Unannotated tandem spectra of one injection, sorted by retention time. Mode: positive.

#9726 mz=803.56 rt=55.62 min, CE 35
+++ (>50%) at m/z 519.41.
++ (15-50%) at m/z 525.45.
+ (<15%) at m/z 520.42 / 533.45 / 639.60 / 785.21.

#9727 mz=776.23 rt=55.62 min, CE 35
+++ (>50%) at m/z 495.43 / 613.58.
++ (15-50%) at m/z 371.07 / 521.47 / 522.50 / 614.62 / 717.56 / 740.73 / 757.64.
+ (<15%) at m/z 281.05 / 341.12 / 421.28 / 429.12 / 496.33 / 497.48 / 501.23 / 502.99 / 516.96 / 519.48 / 520.84 / 527.54 / 545.40 / 547.57 / 601.68 / 687.63 / 730.38 / 739.59 / 758.51.

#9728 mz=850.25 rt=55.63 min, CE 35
+++ (>50%) at m/z 355.07 / 814.09 / 831.68.
++ (15-50%) at m/z 281.22 / 371.06 / 393.38 / 425.28 / 429.08 / 445.08 / 519.38 / 543.70 / 572.36 / 591.32 / 666.51 / 704.65 / 717.60 / 763.54 / 765.02 / 781.63 / 788.68 / 791.89 / 803.59 / 814.82.
+ (<15%) at m/z 267.13 / 501.45 / 503.19 / 661.65 / 705.69.

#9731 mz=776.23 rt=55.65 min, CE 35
+++ (>50%) at m/z 495.40 / 613.59.
++ (15-50%) at m/z 503.04 / 521.37 / 614.52 / 740.64 / 757.67.
+ (<15%) at m/z 267.13 / 281.17 / 355.07 / 371.01 / 429.17 / 445.07 / 496.48 / 501.44 / 518.74 / 519.58 / 522.28 / 558.08 / 571.78 / 595.57 / 603.57 / 701.32 / 715.66 / 716.69 / 739.41 / 755.72 / 758.72.

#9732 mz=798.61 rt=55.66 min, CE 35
+++ (>50%) at m/z 519.38 / 520.36.
++ (15-50%) at m/z 521.53.
+ (<15%) at m/z 518.32 / 739.69 / 779.63 / 780.78.

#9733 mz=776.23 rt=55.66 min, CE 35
+++ (>50%) at m/z 614.71 / 758.45.
++ (15-50%) at m/z 281.21 / 365.41 / 445.82 / 493.49 / 495.47 / 496.51 / 497.53 / 504.00 / 519.05 / 520.52 / 521.60 / 522.47 / 523.47 / 613.84 / 615.65 / 647.60 / 716.39 / 741.22 / 741.90 / 759.31 / 759.95.
+ (<15%) at m/z 267.21 / 355.18 / 576.55 / 717.13 / 728.51.

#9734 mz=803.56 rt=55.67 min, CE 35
+++ (>50%) at m/z 519.37.
++ (15-50%) at m/z 525.41 / 639.53.
+ (<15%) at m/z 533.42.

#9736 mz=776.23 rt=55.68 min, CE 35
+++ (>50%) at m/z 281.14 / 502.92 / 740.60.
++ (15-50%) at m/z 355.13 / 370.99 / 429.01 / 445.00 / 518.92 / 613.50.
+ (<15%) at m/z 249.15 / 251.12 / 265.02 / 267.14 / 297.08 / 298.68 / 325.15 / 341.11 / 358.74 / 388.77 / 495.39 / 503.97 / 521.48 / 614.56 / 739.55 / 741.73 / 756.73 / 757.59 / 758.79.

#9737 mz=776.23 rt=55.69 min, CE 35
+++ (>50%) at m/z 614.71 / 741.47.
++ (15-50%) at m/z 280.82 / 285.36 / 429.35 / 430.26 / 493.37 / 495.50 / 496.55 / 503.11 / 504.04 / 520.86 / 521.54 / 522.40 / 523.44 / 537.63 / 544.84 / 613.55 / 615.78 / 645.23 / 713.63 / 731.26 / 758.72 / 759.90.
+ (<15%) at m/z 484.41 / 520.06 / 553.03 / 689.78.

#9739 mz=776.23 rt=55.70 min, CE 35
+++ (>50%) at m/z 281.08 / 493.41 / 523.47 / 615.68 / 742.20 / 742.84 / 759.54.
++ (15-50%) at m/z 282.59 / 296.95 / 355.31 / 373.02 / 416.44 / 430.48 / 446.91 / 497.40 / 504.24 / 505.15 / 521.37 / 525.48 / 526.73 / 610.45 / 614.85 / 634.04 / 692.27 / 700.64 / 717.52 / 719.25 / 760.39.

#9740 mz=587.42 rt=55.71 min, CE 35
+++ (>50%) at m/z 567.48 / 569.46.
++ (15-50%) at m/z 209.20 / 221.25 / 223.24 / 235.23 / 263.42 / 275.41 / 313.43 / 325.33 / 331.42 / 357.23 / 363.06 / 365.32 / 367.37 / 377.44 / 379.28 / 389.31 / 397.37 / 417.33 / 447.40 / 509.53 / 525.73 / 527.36 / 529.58 / 531.52 / 545.65 / 568.61.

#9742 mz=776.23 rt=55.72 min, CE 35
+++ (>50%) at m/z 281.16 / 502.99 / 740.63.
++ (15-50%) at m/z 297.06 / 341.07 / 355.20 / 371.01 / 429.03 / 445.13 / 518.89 / 613.51 / 739.82.
+ (<15%) at m/z 249.06 / 251.08 / 265.14 / 267.18 / 298.76 / 325.19 / 358.81 / 388.75 / 415.16 / 495.42 / 502.36 / 521.53 / 614.57 / 724.35 / 756.79 / 757.65.

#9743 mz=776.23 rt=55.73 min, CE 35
+++ (>50%) at m/z 496.45 / 614.48 / 741.80 / 759.53.
++ (15-50%) at m/z 282.32 / 355.17 / 371.08 / 430.00 / 445.37 / 446.20 / 465.34 / 493.55 / 495.37 / 497.41 / 504.17 / 521.54 / 522.44 / 523.59 / 613.57 / 615.58 / 617.82 / 713.66 / 717.16 / 740.59 / 758.58.
+ (<15%) at m/z 389.13 / 519.19 / 662.85.

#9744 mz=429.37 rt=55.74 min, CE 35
+++ (>50%) at m/z 165.13.
++ (15-50%) at m/z 163.15 / 205.24 / 341.18 / 411.39.
+ (<15%) at m/z 137.01 / 149.14 / 175.24 / 177.14 / 179.19 / 189.19 / 191.13 / 201.16 / 203.14 / 207.22 / 219.23 / 233.31 / 247.30 / 261.39 / 275.16 / 303.50 / 317.35 / 345.38 / 358.69 / 359.52 / 371.35 / 401.48 / 409.49.

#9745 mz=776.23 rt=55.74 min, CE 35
+++ (>50%) at m/z 742.49 / 759.54.
++ (15-50%) at m/z 281.14 / 283.20 / 493.39 / 495.39 / 497.49 / 504.86 / 521.40 / 523.51 / 609.24 / 615.59 / 717.38 / 757.34 / 760.61.
+ (<15%) at m/z 282.15 / 355.26 / 371.15 / 431.16 / 466.92 / 519.37 / 589.62 / 610.53 / 613.59 / 617.52 / 680.55 / 689.54 / 719.71.

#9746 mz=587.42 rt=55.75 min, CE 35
+++ (>50%) at m/z 567.44.
++ (15-50%) at m/z 263.38 / 367.33 / 393.38 / 417.47 / 509.49 / 529.60 / 545.61 / 569.60.
+ (<15%) at m/z 197.06 / 209.28 / 261.34 / 265.30 / 287.18 / 313.36 / 325.42 / 329.43 / 341.27 / 343.39 / 355.34 / 366.35 / 397.35 / 431.70 / 485.62 / 495.47 / 525.50 / 527.37 / 531.42.

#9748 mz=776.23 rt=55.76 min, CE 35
+++ (>50%) at m/z 502.93 / 740.58.
++ (15-50%) at m/z 281.16 / 355.11 / 370.96 / 429.08 / 444.98 / 518.88 / 613.56.
+ (<15%) at m/z 249.04 / 265.18 / 267.06 / 297.07 / 298.76 / 325.19 / 341.05 / 358.68 / 388.64 / 495.47 / 503.92 / 521.34 / 614.62 / 724.09 / 739.21 / 741.80 / 756.67 / 757.46 / 758.31.

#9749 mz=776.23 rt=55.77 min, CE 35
+++ (>50%) at m/z 614.62 / 741.54 / 759.18.
++ (15-50%) at m/z 281.11 / 293.39 / 365.26 / 370.92 / 372.21 / 430.02 / 495.43 / 496.37 / 499.45 / 503.29 / 504.00 / 521.44 / 522.39 / 523.38 / 667.73 / 679.44 / 717.44 / 740.38.
+ (<15%) at m/z 446.15 / 458.84 / 493.49 / 497.32 / 715.93 / 719.49 / 730.50.

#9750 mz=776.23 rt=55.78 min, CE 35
+++ (>50%) at m/z 493.45 / 615.68 / 742.65 / 759.47 / 760.53.
++ (15-50%) at m/z 265.22 / 281.29 / 283.33 / 371.07 / 409.42 / 495.45 / 501.62 / 504.22 / 504.93 / 520.26 / 521.34 / 522.54 / 523.53 / 601.63 / 609.48 / 613.50 / 614.64 / 663.21 / 717.61 / 719.65 / 732.02 / 733.85 / 757.96.

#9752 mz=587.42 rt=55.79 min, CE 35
+++ (>50%) at m/z 567.41 / 569.55.
++ (15-50%) at m/z 183.10 / 209.14 / 223.25 / 249.34 / 313.36 / 325.42 / 339.37 / 367.44 / 379.40 / 389.31 / 393.45 / 397.47 / 417.35 / 431.48 / 485.49 / 489.47 / 495.39 / 529.45 / 545.60 / 568.59.
+ (<15%) at m/z 235.24 / 261.39 / 275.25 / 287.25 / 465.33 / 547.58.

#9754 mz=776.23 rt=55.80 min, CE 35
+++ (>50%) at m/z 281.15 / 371.07 / 429.13 / 502.93 / 740.74.
++ (15-50%) at m/z 267.11 / 297.07 / 341.16 / 355.18 / 445.05 / 518.91 / 613.48 / 740.01.
+ (<15%) at m/z 248.98 / 251.10 / 265.18 / 298.86 / 325.22 / 388.67 / 495.41 / 521.42 / 614.58 / 659.44 / 724.52 / 741.63 / 756.72 / 757.55 / 758.57.

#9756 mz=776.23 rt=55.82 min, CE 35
+++ (>50%) at m/z 614.57 / 741.60 / 759.66.
++ (15-50%) at m/z 281.30 / 282.22 / 371.02 / 372.06 / 445.26 / 495.43 / 496.51 / 502.93 / 504.07 / 505.55 / 518.72 / 520.36 / 521.46 / 522.37 / 525.58 / 547.65 / 718.56 / 722.62 / 733.49 / 758.56.
+ (<15%) at m/z 523.56 / 609.61 / 613.58 / 689.22 / 717.61.

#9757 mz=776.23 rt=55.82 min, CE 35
+++ (>50%) at m/z 497.53 / 613.54 / 615.68 / 759.60 / 760.60.
++ (15-50%) at m/z 281.19 / 283.20 / 356.99 / 370.97 / 493.44 / 495.46 / 496.39 / 499.11 / 504.88 / 521.10 / 523.32 / 525.15 / 533.58 / 610.19 / 614.60 / 657.52 / 659.47 / 703.39 / 715.10 / 717.51 / 733.79 / 741.72 / 742.58.

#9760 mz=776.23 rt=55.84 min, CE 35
+++ (>50%) at m/z 281.15 / 429.04 / 502.94 / 740.67.
++ (15-50%) at m/z 296.97 / 355.23 / 370.98 / 444.95 / 519.00 / 613.55 / 739.91.
+ (<15%) at m/z 267.18 / 298.95 / 325.06 / 341.01 / 388.66 / 495.39 / 496.35 / 497.51 / 503.99 / 521.41 / 614.58 / 716.66 / 724.33 / 741.68 / 756.66 / 757.62 / 758.69.

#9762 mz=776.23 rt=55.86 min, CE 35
+++ (>50%) at m/z 614.61.
++ (15-50%) at m/z 282.18 / 371.06 / 445.74 / 495.34 / 496.39 / 502.86 / 504.19 / 521.83 / 522.80 / 613.29 / 688.66 / 691.70 / 699.50 / 713.52 / 716.82 / 740.58 / 741.83 / 757.06 / 758.53 / 759.62.
+ (<15%) at m/z 356.30 / 435.50 / 499.18 / 520.24 / 533.44 / 615.69 / 717.89.

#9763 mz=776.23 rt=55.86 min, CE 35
+++ (>50%) at m/z 742.32 / 759.59.
++ (15-50%) at m/z 281.06 / 283.09 / 341.43 / 431.15 / 444.99 / 497.58 / 498.88 / 520.96 / 522.32 / 523.53 / 615.53 / 689.43 / 704.26 / 717.61 / 742.92.
+ (<15%) at m/z 372.90 / 493.35 / 587.43 / 605.41 / 614.69 / 649.08 / 663.04 / 690.28 / 719.47 / 733.66 / 760.51.

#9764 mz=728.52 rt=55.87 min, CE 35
+++ (>50%) at m/z 599.51 / 710.67 / 711.39.
++ (15-50%) at m/z 709.63.
+ (<15%) at m/z 265.46 / 429.09 / 431.43 / 433.45 / 473.46 / 500.18 / 510.41 / 566.04 / 587.75 / 627.42 / 630.05 / 639.44 / 641.48 / 643.52 / 646.95 / 651.75 / 654.39 / 665.57 / 668.44 / 669.85 / 670.68 / 683.56 / 692.75 / 698.56.

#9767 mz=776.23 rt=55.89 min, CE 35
+++ (>50%) at m/z 495.35 / 521.46 / 613.61.
++ (15-50%) at m/z 496.47 / 497.40 / 518.76 / 522.50 / 687.47 / 715.60 / 729.48 / 740.64 / 757.05 / 757.70 / 758.45.
+ (<15%) at m/z 281.23 / 429.08 / 487.47 / 502.64 / 519.50 / 520.56 / 604.88 / 614.69 / 617.66 / 644.67 / 645.53 / 716.55 / 717.66 / 739.72.

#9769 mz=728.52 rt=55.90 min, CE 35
+++ (>50%) at m/z 599.62 / 710.67 / 711.36.
++ (15-50%) at m/z 668.40 / 669.69 / 709.66.
+ (<15%) at m/z 323.02 / 323.84 / 411.55 / 447.49 / 449.50 / 455.41 / 465.55 / 517.51 / 537.55 / 555.49 / 559.69 / 583.11 / 617.32 / 625.32 / 643.59 / 661.52 / 664.33 / 665.38 / 667.51 / 693.05 / 695.26 / 708.56.

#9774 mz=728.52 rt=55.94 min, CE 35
+++ (>50%) at m/z 599.51 / 710.89.
++ (15-50%) at m/z 643.57 / 709.62 / 711.64.
+ (<15%) at m/z 250.98 / 292.95 / 323.23 / 431.17 / 443.30 / 453.29 / 456.99 / 473.35 / 499.59 / 529.47 / 557.30 / 559.09 / 615.31 / 624.96 / 639.45 / 640.24 / 654.62 / 663.51 / 667.72 / 669.68 / 670.69 / 681.88 / 683.66.

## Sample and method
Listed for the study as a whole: Medicago truncatula, blank sample
MS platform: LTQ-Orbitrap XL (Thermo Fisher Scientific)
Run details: cultivar: Jemalong A17; organism: Medicago truncatula; tissue: shoot; treatment: 18O-labeled
Data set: Medicago truncatula shoot metabolite analysis using stable isotopes
Repository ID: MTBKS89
